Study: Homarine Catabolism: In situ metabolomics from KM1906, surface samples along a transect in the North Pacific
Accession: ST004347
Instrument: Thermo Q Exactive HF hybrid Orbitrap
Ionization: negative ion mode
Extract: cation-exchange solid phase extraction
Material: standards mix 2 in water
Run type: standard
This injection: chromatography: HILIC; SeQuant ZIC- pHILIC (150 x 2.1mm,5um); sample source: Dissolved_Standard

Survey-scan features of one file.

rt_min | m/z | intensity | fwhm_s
10.26 | 302.911 | 1.4e5 | 14
10.27 | 174.954 | 1.7e5 | 37
10.27 | 262.013 | 1.3e5 | 11
10.27 | 201.113 | 7.3e4 | 36
10.27 | 392.015 | 7.1e4 | 15
10.29 | 130.069 | 1.6e5 | 19
10.30 | 240.031 | 2.9e5 | 15
10.30 | 140.071 | 1.9e5 | 16
10.30 | 196.903 | 5.7e4 | 16
10.32 | 345.996 | 5.8e4 | 9
10.32 | 206.163 | 5.6e4 | 11
10.35 | 215.128 | 5.7e4 | 9
10.37 | 65.013 | 1.7e5 | 7
10.37 | 95.975 | 1.3e5 | 47
10.37 | 65.997 | 9.5e4 | 11
10.37 | 138.066 | 8.7e4 | 10
10.37 | 125.035 | 7.3e4 | 8
10.37 | 124.051 | 6.9e4 | 13
10.37 | 126.904 | 6.6e4 | 5
10.37 | 208.934 | 5.5e4 | 8
10.38 | 292.892 | 6.7e4 | 23
10.38 | 295.264 | 6.4e4 | 4
10.38 | 234.932 | 5.7e4 | 9
10.40 | 212.958 | 8.3e4 | 18
10.40 | 203.869 | 7.3e4 | 10
10.40 | 174.961 | 5.5e4 | 6
10.41 | 331.555 | 2.4e5 | 15
10.41 | 336.899 | 8.3e4 | 26
10.41 | 90.970 | 7.7e4 | 25
10.41 | 227.022 | 7.3e4 | 17
10.41 | 130.094 | 5.7e4 | 7
10.43 | 109.040 | 4.4e5 | 5
10.43 | 65.013 | 2.3e5 | 7
10.43 | 68.013 | 2.2e5 | 10
10.43 | 120.056 | 2.0e5 | 5
10.43 | 66.009 | 1.7e5 | 9
10.43 | 82.029 | 1.6e5 | 12
10.43 | 148.051 | 1.6e5 | 10
10.43 | 82.040 | 1.6e5 | 12
10.43 | 92.024 | 1.5e5 | 10
